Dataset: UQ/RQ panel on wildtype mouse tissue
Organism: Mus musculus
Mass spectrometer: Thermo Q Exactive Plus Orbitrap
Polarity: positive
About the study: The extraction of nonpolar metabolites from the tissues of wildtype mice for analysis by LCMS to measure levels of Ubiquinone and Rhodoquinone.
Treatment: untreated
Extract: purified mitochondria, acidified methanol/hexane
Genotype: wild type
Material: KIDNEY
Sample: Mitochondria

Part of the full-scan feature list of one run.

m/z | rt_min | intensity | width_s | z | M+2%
881.759 | 7.73 | 8.8e5 | 14 | 1 | 18
850.787 | 7.84 | 3.3e5 | 15 | 1 | 20
855.742 | 7.85 | 3.8e5 | 14 | 1 | 18
871.716 | 7.85 | 2.2e5 | 12 | 1 | 28
696.651 | 8.03 | 3.0e5 | 22 | - | -
666.640 | 8.03 | 1.8e5 | 29 | - | -
906.260 | 8.53 | 5.2e5 | 15 | 1 | 82
909.791 | 8.64 | 3.6e5 | 14 | 1 | -
904.835 | 8.64 | 3.2e5 | 14 | 1 | 25
926.768 | 8.64 | 1.9e5 | 15 | - | -
925.765 | 8.66 | 3.1e5 | 13 | - | -
899.749 | 8.76 | 1.7e5 | 14 | 1 | -
883.777 | 8.78 | 1.9e5 | 14 | - | -
878.819 | 8.79 | 1.9e5 | 16 | - | -
608.386 | 9.69 | 6.1e5 | 1 | 1 | 7
652.411 | 9.69 | 3.9e5 | 1 | 1 | 9
696.435 | 9.69 | 2.3e5 | 1 | 1 | 14
786.496 | 9.69 | 1.6e6 | 2 | 1 | -
812.505 | 9.70 | 1.0e6 | 3 | - | -
815.567 | 9.70 | 2.4e5 | 1 | - | -
858.596 | 9.70 | 1.8e5 | 2 | 1 | -
830.572 | 9.70 | 3.1e5 | 2 | - | -
764.234 | 9.70 | 1.7e5 | 4 | 1 | -
764.523 | 9.70 | 2.7e7 | 4 | 1 | -
791.542 | 9.70 | 8.1e6 | 4 | - | -
722.512 | 9.70 | 1.4e6 | 4 | 1 | -
805.991 | 9.70 | 7.3e5 | 3 | - | -
828.557 | 9.70 | 5.3e5 | 3 | - | -
804.585 | 9.70 | 4.9e5 | 1 | 1 | -
898.727 | 9.70 | 3.5e5 | 5 | - | -
926.757 | 9.70 | 3.4e5 | 5 | - | -
802.478 | 9.70 | 3.4e5 | 2 | - | -
829.547 | 9.70 | 2.3e5 | 1 | - | -
836.625 | 9.71 | 2.1e6 | 6 | 1 | 15
624.506 | 9.71 | 6.6e5 | 11 | - | -
772.526 | 9.71 | 2.2e6 | 3 | - | -
857.418 | 9.71 | 3.5e5 | 4 | - | -
779.574 | 9.71 | 2.0e5 | 1 | - | -
764.814 | 9.71 | 1.8e5 | 3 | 1 | -
792.977 | 9.71 | 6.1e5 | 3 | - | -
806.986 | 9.71 | 5.3e5 | 3 | - | -
859.436 | 9.71 | 4.8e5 | 4 | 1 | -
909.500 | 9.71 | 2.3e5 | 4 | - | -
803.489 | 9.71 | 2.1e5 | 3 | - | -
745.587 | 9.71 | 2.1e5 | 1 | - | -
820.015 | 9.71 | 2.1e5 | 3 | - | -
927.759 | 9.71 | 1.9e5 | 5 | 1 | -
821.439 | 9.71 | 2.2e6 | 3 | 1 | 29
773.531 | 9.71 | 1.1e6 | 3 | - | -
815.548 | 9.71 | 2.6e5 | 3 | - | -
902.746 | 9.71 | 1.7e5 | 4 | - | -
847.455 | 9.72 | 1.4e6 | 3 | - | -
738.506 | 9.72 | 7.7e5 | 3 | 1 | -
970.366 | 9.72 | 2.9e5 | 2 | 1 | -
821.934 | 9.72 | 2.9e5 | 2 | - | -
838.636 | 9.72 | 2.5e5 | 1 | - | -
830.559 | 9.72 | 2.5e5 | 3 | - | -
833.944 | 9.72 | 2.1e5 | 2 | - | -
872.709 | 9.72 | 2.0e5 | 6 | 1 | -
791.015 | 9.72 | 1.9e5 | 3 | - | -
820.444 | 9.72 | 1.2e6 | 3 | - | -
846.454 | 9.72 | 9.0e5 | 3 | - | -
834.453 | 9.72 | 4.0e5 | 2 | 1 | -
834.939 | 9.72 | 3.7e5 | 2 | 1 | 28
818.998 | 9.72 | 2.7e5 | 3 | - | -
895.526 | 9.72 | 1.8e5 | 2 | - | -
814.010 | 9.72 | 1.7e5 | 2 | - | -
829.452 | 9.72 | 1.8e5 | 2 | - | -
867.450 | 9.72 | 3.5e5 | 3 | - | -
802.488 | 9.72 | 2.7e5 | 2 | - | -
899.733 | 9.72 | 2.1e5 | 5 | - | -
815.014 | 9.72 | 2.1e5 | 3 | 1 | -
853.954 | 9.72 | 1.9e5 | 2 | 1 | -
996.387 | 9.72 | 1.8e5 | 2 | 1 | -
875.464 | 9.72 | 1.7e5 | 2 | - | -
848.455 | 9.73 | 1.0e6 | 3 | 1 | -
893.461 | 9.73 | 3.3e5 | 4 | - | -
825.452 | 9.73 | 2.6e5 | 3 | - | -
822.937 | 9.73 | 2.0e5 | 2 | 1 | -
866.969 | 9.73 | 1.9e5 | 2 | 1 | -
847.962 | 9.73 | 1.6e5 | 2 | 1 | -
623.503 | 9.73 | 1.3e6 | 13 | - | -
796.589 | 9.73 | 5.6e5 | 5 | - | -
793.985 | 9.73 | 5.0e5 | 3 | - | -
804.574 | 9.73 | 3.5e5 | 1 | - | -
805.463 | 9.73 | 2.2e5 | 3 | - | -
910.495 | 9.73 | 2.1e5 | 3 | 1 | -
895.511 | 9.73 | 2.0e5 | 3 | - | -
777.560 | 9.73 | 2.0e5 | 2 | - | -
865.966 | 9.73 | 1.8e5 | 2 | - | -
702.544 | 9.73 | 1.6e5 | 4 | - | -
728.560 | 9.73 | 2.7e5 | 4 | 1 | -
852.443 | 9.73 | 1.8e5 | 2 | - | -
900.740 | 9.73 | 7.9e5 | 6 | 1 | -
885.458 | 9.73 | 4.4e5 | 3 | 1 | 40
798.447 | 9.73 | 3.0e5 | 2 | - | -
883.429 | 9.73 | 2.8e5 | 4 | - | -
754.570 | 9.73 | 2.5e5 | 5 | - | -
854.452 | 9.73 | 2.4e5 | 2 | 1 | -
858.426 | 9.73 | 2.4e5 | 4 | - | -
777.550 | 9.73 | 2.0e5 | 1 | - | -
790.539 | 9.73 | 1.6e7 | 4 | - | -
797.434 | 9.73 | 5.3e5 | 2 | - | -
778.580 | 9.73 | 4.6e5 | 13 | 1 | -
824.449 | 9.73 | 3.8e5 | 3 | - | -
794.994 | 9.73 | 3.4e5 | 2 | 1 | 51
868.456 | 9.73 | 3.3e5 | 3 | - | -
780.983 | 9.73 | 3.2e5 | 3 | 1 | -
850.458 | 9.73 | 3.1e5 | 3 | - | -
781.465 | 9.73 | 2.7e5 | 2 | - | -
894.470 | 9.73 | 2.4e5 | 2 | - | -
807.996 | 9.73 | 2.3e5 | 3 | - | -
826.446 | 9.73 | 2.3e5 | 2 | - | -
843.446 | 9.73 | 2.3e5 | 2 | - | -
829.021 | 9.73 | 1.9e5 | 1 | - | -
908.495 | 9.73 | 1.7e5 | 4 | - | -
878.473 | 9.73 | 1.6e5 | 2 | - | -
857.964 | 9.73 | 1.6e5 | 2 | - | -
834.604 | 9.74 | 2.3e6 | 18 | 1 | -
746.573 | 9.74 | 9.2e5 | 5 | 1 | -
649.518 | 9.74 | 8.0e5 | 4 | 1 | -
752.548 | 9.74 | 5.0e5 | 4 | 1 | -
744.585 | 9.74 | 4.9e5 | 18 | - | -
770.577 | 9.74 | 4.0e5 | 3 | - | -
865.452 | 9.74 | 2.6e5 | 3 | - | -
862.472 | 9.74 | 2.4e5 | 3 | 1 | -
845.446 | 9.74 | 2.3e5 | 2 | 2 | -
843.436 | 9.74 | 2.2e5 | 3 | - | -
784.989 | 9.74 | 2.2e5 | 3 | - | -
892.462 | 9.74 | 2.1e5 | 4 | - | -
875.476 | 9.74 | 1.8e5 | 3 | 1 | -
864.440 | 9.74 | 1.6e5 | 16 | - | -
874.457 | 9.74 | 1.6e5 | 1 | - | -
814.020 | 9.74 | 1.6e5 | 1 | - | -
786.500 | 9.74 | 4.5e5 | 2 | - | -
796.445 | 9.74 | 4.5e5 | 3 | - | -
869.461 | 9.74 | 3.5e5 | 3 | 1 | 59
841.437 | 9.74 | 2.1e5 | 2 | - | -
833.432 | 9.74 | 2.1e5 | 3 | - | -
844.436 | 9.74 | 2.0e5 | 2 | - | -
817.001 | 9.74 | 1.8e5 | 2 | 1 | -
804.999 | 9.74 | 1.8e5 | 1 | - | -
840.427 | 9.74 | 1.7e5 | 2 | - | -
798.424 | 9.74 | 3.5e5 | 2 | - | -
861.456 | 9.74 | 2.6e5 | 4 | - | -
884.434 | 9.74 | 2.2e5 | 4 | - | -
851.457 | 9.74 | 1.8e5 | 4 | - | -
852.955 | 9.74 | 1.6e5 | 1 | 2 | -
817.591 | 9.75 | 6.6e5 | 37 | - | -
806.570 | 9.76 | 8.2e6 | 18 | 1 | -
838.611 | 9.76 | 2.7e5 | 3 | - | -
821.591 | 9.76 | 1.7e5 | 3 | - | -
782.569 | 9.76 | 4.7e6 | 32 | 1 | -
808.585 | 9.76 | 4.0e6 | 19 | - | -
810.603 | 9.76 | 3.8e6 | 19 | 1 | -
762.598 | 9.76 | 4.2e5 | 10 | - | -
816.585 | 9.76 | 1.2e6 | 44 | - | -
781.577 | 9.76 | 1.7e5 | 1 | - | -
741.526 | 9.77 | 7.1e6 | 16 | - | -
740.523 | 9.77 | 1.6e7 | 16 | - | -
809.589 | 9.77 | 1.6e6 | 54 | - | -
732.554 | 9.77 | 6.4e5 | 53 | - | -
815.703 | 9.77 | 2.0e5 | 17 | - | -
748.527 | 9.77 | 5.0e6 | 44 | 1 | -
600.508 | 9.77 | 3.3e5 | 17 | - | -
706.537 | 9.77 | 1.6e5 | 18 | 1 | -
733.557 | 9.78 | 3.2e5 | 19 | - | -
770.537 | 9.80 | 1.7e5 | 2 | - | -
837.560 | 9.82 | 6.5e5 | 14 | - | -
830.409 | 9.82 | 2.4e5 | 2 | - | -
838.570 | 9.84 | 3.2e5 | 12 | - | -
832.426 | 9.84 | 1.6e5 | 7 | - | -
830.423 | 9.84 | 2.9e5 | 5 | - | -
770.532 | 9.84 | 1.9e5 | 1 | - | -
854.407 | 9.84 | 1.6e5 | 6 | 1 | -
883.535 | 9.84 | 3.7e5 | 17 | 1 | -
856.420 | 9.84 | 2.8e5 | 8 | - | -
836.553 | 9.85 | 1.2e6 | 1 | - | -
840.442 | 9.85 | 1.6e5 | 4 | - | -
882.489 | 9.86 | 2.2e5 | 12 | - | -
941.487 | 9.86 | 2.1e5 | 14 | - | -
905.591 | 9.86 | 1.8e5 | 4 | - | -
837.613 | 9.87 | 5.1e5 | 3 | - | -
836.556 | 9.87 | 1.1e6 | 3 | - | -
866.457 | 9.88 | 3.0e5 | 13 | - | -
626.521 | 9.90 | 2.7e5 | 88 | - | -
625.517 | 9.92 | 6.4e5 | 90 | - | -
767.541 | 9.92 | 4.1e6 | 79 | - | -
906.631 | 9.93 | 2.2e5 | 4 | - | -
770.521 | 9.94 | 2.8e5 | 8 | - | -
837.614 | 9.94 | 4.8e5 | 3 | - | -
796.591 | 9.96 | 1.7e5 | 2 | - | -
766.538 | 9.96 | 8.5e6 | 74 | - | -
905.614 | 9.96 | 2.9e5 | 8 | - | -
786.622 | 9.98 | 4.2e5 | 16 | - | -
836.552 | 10.00 | 8.8e5 | 7 | - | -
838.548 | 10.00 | 3.5e5 | 11 | - | -
964.527 | 10.01 | 1.8e5 | 3 | 1 | -
832.582 | 10.01 | 9.6e5 | 8 | 1 | -
804.557 | 10.01 | 8.1e5 | 4 | 1 | -
